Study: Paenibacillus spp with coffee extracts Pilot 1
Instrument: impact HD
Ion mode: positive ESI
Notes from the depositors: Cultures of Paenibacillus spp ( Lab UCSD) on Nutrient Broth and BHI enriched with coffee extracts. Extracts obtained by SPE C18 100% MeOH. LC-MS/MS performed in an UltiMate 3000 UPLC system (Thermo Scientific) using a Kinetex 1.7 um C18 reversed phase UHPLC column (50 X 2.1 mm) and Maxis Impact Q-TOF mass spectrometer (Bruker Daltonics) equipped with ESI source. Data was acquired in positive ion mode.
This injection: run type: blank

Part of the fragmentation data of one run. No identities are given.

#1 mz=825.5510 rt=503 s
822.5711 1000 | 686.4409 927 | 822.2366 839 | 822.9069 688 | 803.2250 594 | 802.8889 484 | 803.5584 430 | 823.2416 404 | 685.4395 276 | 803.8942 255 | 687.4448 239 | 821.8981 154 | 823.5752 149 | 804.2294 113 | 782.5416 109 | 782.2866 96 | 823.9097 71 | 767.7796 70 | 782.0392 63 | 768.2797 61 | 782.7921 59 | 688.4493 50 | 768.0286 50 | 804.5568 48 | 805.5468 45 | 804.8093 44 | 767.5285 44 | 805.2960 43 | 783.0466 38 | 821.5671 36 | 805.0564 32

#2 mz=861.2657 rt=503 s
861.2655 1000 | 803.2232 908 | 802.8895 641 | 803.5603 419 | 803.8920 263 | 355.0578 126 | 804.2314 109 | 237.0603 92 | 841.5826 90 | 804.5580 82 | 837.5779 67 | 371.0941 66 | 685.4469 64 | 841.8157 62 | 802.2214 61 | 359.0185 60 | 844.3395 58 | 782.2935 53 | 841.0731 48 | 842.0853 47 | 438.7852 47 | 837.2407 47 | 802.5494 46 | 842.2475 45 | 837.9213 44 | 299.0470 43 | 816.0593 42 | 818.8103 42 | 840.8281 42 | 782.5396 42 | 844.0723 41 | 783.2875 40 | 815.5576 39 | 782.7891 38 | 840.5847 38 | 858.8405 37

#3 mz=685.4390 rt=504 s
685.4384 1000

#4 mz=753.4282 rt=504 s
685.4384 1000 | 686.4423 470 | 687.4446 117 | 88.0761 58

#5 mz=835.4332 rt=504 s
685.4382 1000 | 686.4413 448 | 687.4431 109

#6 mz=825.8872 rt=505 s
822.5703 1000 | 686.4417 788 | 822.9048 707 | 822.2362 658 | 803.2235 615 | 802.8916 492 | 803.5582 457 | 823.2391 366 | 803.8903 236 | 687.4476 221 | 823.5750 141 | 685.4351 124 | 804.2257 100 | 782.5427 93 | 767.7838 78 | 782.2907 77 | 768.0268 70 | 821.8961 69 | 823.9055 67 | 782.0353 58 | 782.7899 51 | 805.2979 48 | 805.5466 44 | 804.5570 43 | 768.2836 42 | 688.4469 36 | 767.5316 36 | 805.8034 30

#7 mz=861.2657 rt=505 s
803.2222 1000 | 861.2691 985 | 802.8919 784 | 803.5571 625 | 803.8923 373 | 355.0587 195 | 804.2266 161 | 685.4383 144 | 237.0615 99 | 842.0694 93 | 837.2487 90 | 429.0783 88 | 299.0458 84 | 836.9175 77 | 815.5602 73 | 804.5543 71 | 767.7756 67 | 840.8267 63 | 840.5757 61 | 841.0892 61 | 782.5444 60 | 844.5779 60 | 686.4483 58 | 841.5781 56 | 841.8220 54 | 844.8372 51 | 371.0908 48 | 356.0638 46 | 554.3743 45 | 819.7957 44 | 284.9948 43 | 359.0204 43 | 837.5867 43 | 841.9044 43 | 844.3282 42 | 842.5717 42

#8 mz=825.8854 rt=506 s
822.5705 1000 | 822.9037 735 | 822.2343 642 | 686.4406 626 | 803.2221 591 | 802.8886 504 | 803.5565 426 | 823.2388 368 | 803.8925 237 | 687.4449 189 | 823.5733 179 | 804.2245 99 | 685.4390 96 | 782.2908 96 | 782.7889 87 | 782.5412 81 | 767.7833 77 | 821.8945 76 | 768.0314 75 | 823.9100 48 | 782.0406 45 | 768.2798 41 | 688.4468 39 | 767.5241 39 | 805.5450 38 | 804.5591 36 | 783.0367 32 | 808.0651 32 | 768.5319 31

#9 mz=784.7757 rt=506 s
782.2902 1000 | 782.5410 860 | 782.7899 625 | 782.0389 588 | 767.7780 410 | 768.0295 351 | 783.0410 348 | 767.5292 250 | 768.2816 235 | 768.5294 205 | 781.7881 65 | 768.7779 59 | 769.0206 48 | 124.0565 32

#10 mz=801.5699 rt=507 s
782.2911 1000 | 782.5398 979 | 782.0402 819 | 782.7908 695 | 767.7790 493 | 768.0327 470 | 783.0443 461 | 768.2811 312 | 767.5275 264 | 768.5276 247 | 783.2899 205 | 783.5377 179 | 496.3236 132 | 768.7726 125 | 797.7969 116 | 798.5429 111 | 769.0247 103 | 797.5551 103 | 525.3445 102 | 783.8760 99 | 137.0763 94 | 798.0472 84 | 467.2991 84 | 783.7899 79 | 798.2933 74 | 438.2798 73 | 784.2108 71 | 781.5261 70 | 186.0998 70 | 795.5494 69 | 583.3904 68 | 554.3729 68 | 769.2668 66 | 175.1106 65 | 447.2850 65

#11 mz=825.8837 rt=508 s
822.5690 1000 | 822.9030 768 | 822.2320 679 | 686.4389 645 | 803.2200 572 | 802.8871 456 | 803.5547 416 | 823.2380 366 | 803.8881 258 | 687.4411 194 | 823.5676 191 | 804.2208 97 | 685.4364 96 | 782.2863 88 | 767.7787 82 | 821.8956 75 | 782.5401 73 | 768.0277 65 | 782.7855 64 | 782.0343 49 | 804.5546 43 | 823.9052 41 | 688.4475 40 | 767.5240 36 | 783.0336 33 | 808.0449 31

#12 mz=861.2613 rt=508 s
861.2634 1000 | 803.2195 874 | 802.8835 686 | 803.5559 597 | 803.8892 371 | 355.0577 195 | 237.0580 88 | 685.4364 81 | 841.0706 72 | 840.8284 68 | 836.8969 66 | 804.2276 65 | 429.0841 62 | 837.2384 59 | 782.7860 58 | 299.0495 57 | 686.4388 56 | 768.0312 56 | 356.0606 54 | 841.8129 54 | 371.0915 52 | 837.5884 50 | 815.5541 46 | 816.5483 44 | 768.2760 43 | 804.5640 41 | 357.0560 40 | 841.5840 40 | 836.5750 39 | 841.9143 39 | 782.2933 38 | 341.0114 37 | 845.3276 36 | 359.0193 34 | 844.3218 34 | 445.1089 34

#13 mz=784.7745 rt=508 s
782.2886 1000 | 782.5398 884 | 782.0381 641 | 782.7895 526 | 768.0266 435 | 767.7767 425 | 783.0392 355 | 768.2784 266 | 767.5256 223 | 768.5290 164 | 768.7773 91 | 124.0560 48 | 781.7837 47 | 781.5306 42 | 769.0214 37

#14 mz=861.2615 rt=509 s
861.2628 1000 | 803.2193 896 | 803.5529 793 | 802.8839 690 | 803.8894 262 | 355.0573 180 | 237.0607 122 | 371.0884 117 | 841.5746 107 | 804.2229 103 | 685.4343 84 | 837.2448 78 | 356.0593 70 | 844.5846 65 | 429.0812 64 | 837.5798 64 | 768.2800 63 | 359.0175 61 | 782.5440 55 | 822.2374 54 | 841.3301 54 | 841.9128 53 | 841.0781 53 | 858.8423 52 | 409.2598 50 | 840.8273 49 | 841.8317 48 | 804.5453 47 | 686.4366 45 | 186.1009 45 | 223.0422 45 | 822.5684 44 | 768.0316 44 | 819.5690 43 | 844.3211 43 | 467.3036 43

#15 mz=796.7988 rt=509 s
793.5441 1000 | 796.7955 907 | 782.2863 797 | 782.5375 758 | 793.2942 703 | 793.7961 547 | 794.0430 510 | 782.0408 421 | 794.2874 416 | 793.0432 349 | 782.7891 331 | 794.5309 326 | 794.7840 270 | 767.7764 236 | 783.0438 202 | 768.0264 170 | 467.3004 145 | 767.5209 140 | 795.0414 131 | 768.2836 108 | 496.3235 102 | 554.3752 99 | 783.2895 98 | 778.7807 98 | 779.0240 93 | 795.2734 89 | 778.5273 83 | 768.5303 82 | 583.3888 81 | 389.2407 76 | 779.2919 74 | 779.7858 74 | 447.2889 72 | 409.7572 70 | 438.2817 67 | 663.4551 64

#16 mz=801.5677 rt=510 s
782.5378 1000 | 782.2897 986 | 782.7878 758 | 782.0355 573 | 767.7803 378 | 768.0261 347 | 783.0360 315 | 767.5301 237 | 768.2843 220 | 783.5327 126 | 438.2775 123 | 783.2864 120 | 797.8060 116 | 798.5382 105 | 798.3206 104 | 797.5516 97 | 768.7791 95 | 409.2565 95 | 798.0490 92 | 768.5294 85 | 797.8754 77 | 447.2854 73 | 467.2996 73 | 769.0207 69 | 583.3909 66 | 758.0121 65 | 779.0353 62 | 496.3267 60 | 186.0978 58 | 313.1842 58 | 783.7819 54 | 757.5085 52

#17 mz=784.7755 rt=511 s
782.2882 1000 | 782.5395 804 | 782.0377 586 | 782.7898 586 | 767.7770 421 | 768.0275 349 | 783.0404 312 | 768.2802 291 | 767.5250 205 | 768.5279 131 | 768.7767 62 | 781.7828 54 | 769.0255 46

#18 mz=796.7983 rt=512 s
793.5464 1000 | 796.7998 989 | 782.2886 933 | 793.2984 924 | 782.5413 862 | 793.7928 708 | 794.0422 555 | 794.2899 501 | 794.5377 483 | 782.7936 476 | 782.0386 434 | 793.0457 382 | 794.7876 370 | 767.7836 284 | 783.0407 278 | 795.0313 240 | 767.5236 232 | 768.0277 183 | 525.3455 142 | 438.2805 138 | 783.2950 128 | 496.3241 126 | 779.0354 116 | 447.2867 110 | 768.5349 107 | 467.3039 105 | 768.2736 104 | 778.5396 94 | 780.0273 88 | 795.2894 82 | 699.9749 81 | 783.5406 81 | 473.9751 73 | 641.4315 72 | 737.5023 72 | 670.4594 71

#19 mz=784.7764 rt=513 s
782.2914 1000 | 782.5405 805 | 782.0403 589 | 782.7924 527 | 783.0408 364 | 768.0301 361 | 767.7806 357 | 768.2809 255 | 767.5267 253 | 768.5309 153 | 768.7804 81 | 781.7827 60 | 781.5303 50 | 769.0242 49

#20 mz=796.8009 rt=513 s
793.5451 1000 | 782.2894 946 | 793.2964 902 | 796.8016 828 | 782.5409 822 | 794.0436 616 | 782.0360 574 | 782.7920 528 | 793.7970 525 | 794.5375 477 | 793.0460 453 | 794.2990 428 | 794.7896 397 | 783.0432 309 | 768.0316 287 | 767.7734 244 | 795.0349 180 | 767.5290 172 | 554.3718 138 | 795.2761 136 | 409.2564 127 | 783.2910 127 | 778.5343 122 | 768.2825 120 | 778.7796 112 | 583.3881 101 | 496.3252 100 | 215.1250 89 | 447.2857 84 | 438.2829 78 | 389.2414 78 | 779.0394 73 | 768.5246 69 | 467.2954 68 | 779.7761 66 | 783.5367 66

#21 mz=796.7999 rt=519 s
793.5455 1000 | 782.2885 992 | 796.7986 970 | 793.2959 899 | 782.5390 833 | 793.8001 754 | 782.7917 635 | 782.0386 551 | 794.2870 494 | 794.5380 491 | 793.0455 398 | 794.7858 327 | 794.0442 318 | 795.0360 302 | 783.0388 279 | 767.7760 203 | 768.0281 168 | 783.2900 163 | 768.2889 149 | 767.5257 140 | 778.7890 131 | 496.3228 112 | 409.2552 89 | 768.5352 88 | 795.2747 80 | 779.0328 77 | 758.0077 74 | 783.5286 74 | 554.3732 72 | 583.3919 71 | 117.0587 68 | 313.1851 68 | 778.5349 67 | 738.8427 65 | 781.7824 64 | 99.0472 61

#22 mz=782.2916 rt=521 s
782.2905 1000 | 767.7806 555 | 768.0309 532 | 768.2801 354 | 767.5309 323 | 768.5297 195 | 779.0383 99 | 778.7874 99 | 779.2858 65 | 779.5340 60 | 779.7819 60 | 768.7759 50 | 778.5374 44 | 525.3453 34 | 116.1112 31 | 769.0382 31 | 467.3044 28 | 780.5185 27 | 780.0325 25 | 409.2591 23 | 758.0212 23 | 768.2195 22 | 474.3107 21 | 779.9236 21 | 438.2807 21 | 780.3314 21 | 493.6541 21 | 416.2635 20 | 438.7839 20 | 583.3865 19 | 553.3571 19 | 758.5264 19 | 380.2350 18 | 641.9346 18 | 779.7256 18 | 240.9486 18

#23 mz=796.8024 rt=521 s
796.8015 1000 | 782.2908 899 | 793.5476 880 | 793.2964 758 | 782.5431 748 | 782.0400 587 | 793.7989 556 | 794.0458 523 | 794.2890 456 | 782.7925 389 | 794.5372 371 | 793.0451 369 | 794.7869 344 | 767.7804 248 | 783.0465 243 | 768.0312 237 | 795.0363 165 | 783.2902 135 | 795.2897 120 | 778.7861 114 | 758.0151 88 | 768.2759 85 | 438.2823 84 | 767.5301 79 | 467.3040 78 | 447.2870 78 | 525.3432 74 | 779.0398 74 | 783.7791 72 | 380.2414 69 | 612.4141 69 | 525.8521 68 | 778.5387 66 | 781.7886 61 | 779.2788 60 | 563.3757 59

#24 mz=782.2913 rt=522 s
782.2894 1000 | 767.7797 521 | 768.0297 471 | 767.5283 294 | 768.2813 285 | 768.5294 153 | 779.0361 120 | 768.7830 73 | 778.7841 73 | 778.5335 58 | 779.2891 52 | 779.5276 50 | 641.4307 34 | 116.1107 29 | 780.0296 27 | 612.4150 26 | 438.2839 26 | 409.2585 25 | 769.2689 24 | 454.9601 24 | 496.3237 23 | 780.5205 23 | 758.5221 23 | 532.0180 23 | 767.6930 21 | 758.8541 21 | 779.7281 20 | 473.9747 19 | 513.0081 19 | 780.1303 19 | 447.2856 19 | 554.3658 19 | 769.0233 19 | 779.7834 18 | 467.2992 18 | 780.2840 18

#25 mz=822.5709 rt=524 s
822.5698 1000 | 803.2229 312 | 802.8876 302 | 803.5566 176 | 782.2921 139 | 685.4373 131 | 782.5432 126 | 803.8917 91 | 782.0383 89 | 782.7906 84 | 804.5574 76 | 686.4431 73 | 819.0689 73 | 768.0317 72 | 820.0538 72 | 819.3125 68 | 819.8068 67 | 818.8174 65 | 767.7763 63 | 820.3023 60 | 819.5546 56 | 783.0375 51 | 820.5518 49 | 804.2277 48 | 804.3018 44 | 158.1269 38 | 767.5329 36 | 804.0515 32 | 820.8036 31 | 805.3049 29 | 783.2885 29 | 807.8065 28 | 821.0377 25 | 807.5497 23 | 768.2916 22 | 818.5635 21

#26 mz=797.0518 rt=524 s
782.2897 1000 | 797.0518 994 | 782.5404 891 | 793.5486 784 | 793.2960 686 | 782.7933 636 | 782.0378 618 | 793.7990 579 | 794.0433 579 | 794.5374 426 | 794.2881 391 | 783.0406 381 | 794.7819 352 | 767.7753 246 | 795.0381 232 | 768.0303 213 | 783.2895 163 | 795.2858 160 | 767.5256 141 | 778.7933 123 | 467.3044 114 | 793.0570 113 | 779.0370 106 | 768.5353 103 | 768.2749 102 | 795.5362 94 | 409.2567 90 | 779.2809 88 | 438.2816 88 | 781.7845 80 | 783.7759 75 | 583.3883 69 | 313.1839 68 | 554.3692 67 | 757.5063 65 | 758.0222 65

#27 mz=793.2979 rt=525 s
793.2975 1000 | 782.2894 262 | 782.0408 260 | 782.5377 205 | 778.7874 120 | 767.5284 117 | 789.5453 93 | 768.0372 80 | 779.5272 76 | 782.7890 75 | 699.4865 74 | 783.0349 73 | 513.0198 71 | 757.5149 68 | 186.9715 68 | 772.5174 68 | 791.7451 67 | 768.5399 65 | 791.3124 64 | 768.2909 60 | 525.3432 59 | 774.5035 59 | 254.9638 57 | 769.0278 56 | 758.2677 56 | 773.0140 54 | 779.0364 54 | 791.0316 53 | 773.2738 52 | 777.3196 50 | 775.0419 49

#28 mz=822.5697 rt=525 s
822.5695 1000 | 803.2217 268 | 802.8865 199 | 803.5555 170 | 782.2870 169 | 782.5392 151 | 685.4368 117 | 819.5574 84 | 803.8895 79 | 782.0374 79 | 782.7921 78 | 819.8013 75 | 820.0565 75 | 818.8165 63 | 819.0661 61 | 783.0396 60 | 819.3195 59 | 804.3008 57 | 686.4420 53 | 804.5544 48 | 820.2974 46 | 767.7815 46 | 768.0275 45 | 804.8085 39 | 783.2882 37 | 805.0518 35 | 804.2288 35 | 768.2761 35 | 158.1260 32 | 804.0524 31 | 438.2824 26 | 808.0651 25 | 807.5508 23 | 805.2986 22 | 820.7925 21 | 807.8154 20

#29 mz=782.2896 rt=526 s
782.2896 1000 | 767.7779 370 | 768.0267 354 | 768.2791 264 | 767.5264 242 | 768.5275 132 | 778.7847 103 | 779.0346 84 | 768.7782 47 | 779.5390 46 | 779.2898 45 | 778.5214 40 | 435.2773 34 | 493.3212 28 | 699.4792 26 | 758.5197 25 | 769.0310 23 | 116.1109 23 | 473.9798 23 | 554.3707 23 | 780.2770 22 | 780.1208 21 | 467.3018 21 | 612.4089 19 | 779.7806 19 | 670.4564 18 | 641.4337 17 | 551.7002 16 | 780.0234 16 | 409.2566 16 | 438.2854 16 | 761.7603 16 | 779.0925 16 | 737.5074 16 | 758.1868 15

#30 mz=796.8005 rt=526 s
782.2895 1000 | 796.7988 994 | 793.5461 945 | 793.2944 766 | 782.5385 720 | 793.8002 688 | 782.0392 554 | 782.7924 500 | 794.0419 479 | 794.5339 460 | 794.2903 455 | 793.0451 391 | 794.7874 362 | 783.0342 233 | 767.7794 209 | 795.0403 203 | 768.0254 188 | 767.5263 140 | 783.2831 115 | 768.2851 111 | 778.7812 102 | 783.5342 99 | 778.5333 94 | 779.0392 82 | 783.7761 76 | 795.2841 70 | 784.0327 70 | 757.7642 69 | 505.3231 66 | 117.0599 66 | 438.2819 63 | 467.3018 61 | 757.5027 60 | 493.3244 60 | 728.4957 58 | 447.2858 58

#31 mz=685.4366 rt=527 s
685.4363 1000 | 359.0176 26 | 355.0576 15 | 239.0762 15 | 429.0790 10 | 225.0204 9 | 167.0304 9 | 341.0043 6 | 284.9945 6 | 299.0456 5

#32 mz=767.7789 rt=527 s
767.7784 1000 | 685.4381 96 | 102.0938 54 | 686.4406 33 | 765.5153 27 | 641.4300 24 | 409.2612 24 | 583.3883 23 | 641.9374 23 | 670.4558 20 | 554.3704 20 | 438.2808 18 | 612.4103 17 | 765.2609 17 | 415.9363 17 | 454.9586 16 | 765.0140 16 | 467.3042 16 | 473.9714 16 | 438.7837 16 | 670.9536 16 | 377.2344 15 | 493.3177 14 | 764.5240 14 | 447.2831 13 | 525.3454 13 | 493.6626 12 | 750.7531 12 | 474.3165 12 | 496.8247 12 | 409.7580 11

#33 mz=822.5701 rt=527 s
822.5693 1000 | 803.2208 222 | 802.8865 190 | 782.2891 138 | 803.5565 113 | 782.5406 99 | 782.0411 97 | 685.4370 96 | 782.7921 78 | 820.0556 76 | 803.8843 61 | 819.7996 61 | 819.0674 61 | 804.3034 60 | 819.3123 55 | 818.8120 55 | 768.0298 48 | 820.5480 48 | 804.5573 44 | 819.5543 41 | 820.3091 40 | 767.7836 40 | 686.4382 39 | 767.5236 34 | 783.0320 32 | 808.0549 29 | 804.8038 28 | 804.0535 27 | 805.3086 27 | 158.1260 25 | 783.5311 24 | 804.2216 24 | 783.2905 22 | 768.2814 19 | 467.3015 19 | 783.7855 18

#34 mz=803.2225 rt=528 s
803.2211 1000 | 782.5391 211 | 767.7781 163 | 768.0295 151 | 782.7856 116 | 783.0373 98 | 782.2914 93 | 767.5255 82 | 768.2771 75 | 783.2908 73 | 782.0352 53 | 768.5283 49 | 783.5336 33 | 783.7832 23 | 467.3004 22 | 525.8489 18 | 496.3256 18 | 800.5339 18 | 801.0416 18 | 758.0074 18 | 409.2617 17 | 801.5333 16 | 769.0312 15 | 186.1008 15 | 787.5218 14 | 583.3869 14 | 800.7233 13 | 757.7668 13 | 801.2924 13 | 801.1199 13 | 768.7786 13 | 438.2798 13 | 525.3508 12 | 784.0369 12 | 800.2890 12 | 554.3751 12

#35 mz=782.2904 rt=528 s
782.2894 1000 | 767.7775 428 | 767.5268 304 | 768.0319 290 | 768.2812 248 | 768.5279 112 | 778.7904 76 | 779.2825 75 | 779.0322 70 | 779.5328 50 | 768.7831 50 | 496.3233 37 | 780.0267 35 | 778.5338 33 | 380.2366 30 | 779.7753 28 | 467.3005 28 | 769.0239 27 | 779.7199 26 | 778.6866 22 | 496.8230 21 | 409.2616 20 | 474.3106 20 | 779.9191 20 | 758.5285 19 | 583.3858 18 | 762.0038 18 | 447.2857 18 | 438.2755 17 | 641.4317 17 | 758.0178 17 | 116.1094 16 | 613.4140 16 | 493.3293 15

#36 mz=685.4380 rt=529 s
685.4377 1000 | 359.0165 27 | 355.0591 16 | 429.0817 15 | 239.0761 11 | 225.0218 10 | 149.0170 8 | 299.0479 8 | 360.0176 8 | 73.0078 8 | 221.0639 7 | 341.0073 7 | 356.0572 6 | 284.9973 6 | 430.0807 5 | 361.0157 5 | 167.0305 5 | 342.0111 5

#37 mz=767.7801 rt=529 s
767.7791 1000 | 685.4348 65 | 102.0935 38 | 686.4402 33 | 554.3694 22 | 612.4107 21 | 765.2629 20 | 496.3242 20 | 409.2592 19 | 415.9309 18 | 641.4291 18 | 525.3453 17 | 467.3048 16 | 532.3557 16 | 409.7581 16 | 765.5208 15 | 583.3871 15 | 438.2780 15 | 729.0000 15 | 670.4561 14 | 765.7653 14 | 512.6658 13 | 584.3931 13 | 454.9588 13 | 493.3234 13 | 351.2140 12 | 115.0438 12 | 728.4963 12 | 765.0195 11 | 765.4324 11 | 737.5010 11 | 493.6522 11 | 687.4431 11 | 725.4896 11

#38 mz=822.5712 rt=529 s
822.5711 1000 | 803.2212 160 | 802.8901 131 | 782.2877 124 | 782.5399 119 | 803.5572 100 | 685.4384 80 | 819.8062 68 | 782.7914 67 | 782.0371 64 | 820.0583 59 | 819.0648 57 | 686.4414 53 | 819.5557 48 | 818.8137 42 | 804.5543 41 | 803.8926 41 | 783.0405 40 | 767.7807 39 | 804.2999 38 | 783.2881 32 | 819.3135 31 | 820.3097 30 | 768.0325 29 | 804.2269 27 | 767.5320 26 | 804.8039 24 | 768.2899 21 | 158.1273 20 | 805.0522 20 | 783.5422 20 | 820.8049 19 | 820.5490 19 | 804.0490 19 | 808.0560 17 | 409.2569 15

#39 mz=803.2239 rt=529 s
803.2223 1000 | 782.5406 250 | 767.7820 173 | 782.2925 161 | 782.7931 149 | 768.0323 148 | 767.5327 110 | 783.0393 109 | 768.2826 76 | 783.2887 61 | 782.0384 49 | 783.5345 39 | 768.5278 35 | 783.7786 34 | 768.7791 29 | 467.3054 24 | 800.5389 21 | 801.5380 19 | 784.0251 19 | 554.3698 18 | 409.2547 16 | 186.1020 15 | 758.0112 13 | 799.5399 13 | 762.2576 13 | 438.2768 13 | 525.3468 12 | 467.8099 12

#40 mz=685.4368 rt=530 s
685.4358 1000 | 359.0172 22 | 239.0750 11 | 225.0225 11 | 355.0616 10 | 429.0820 8 | 356.0583 6 | 360.0203 6 | 430.0823 6 | 221.0638 6 | 299.0448 5
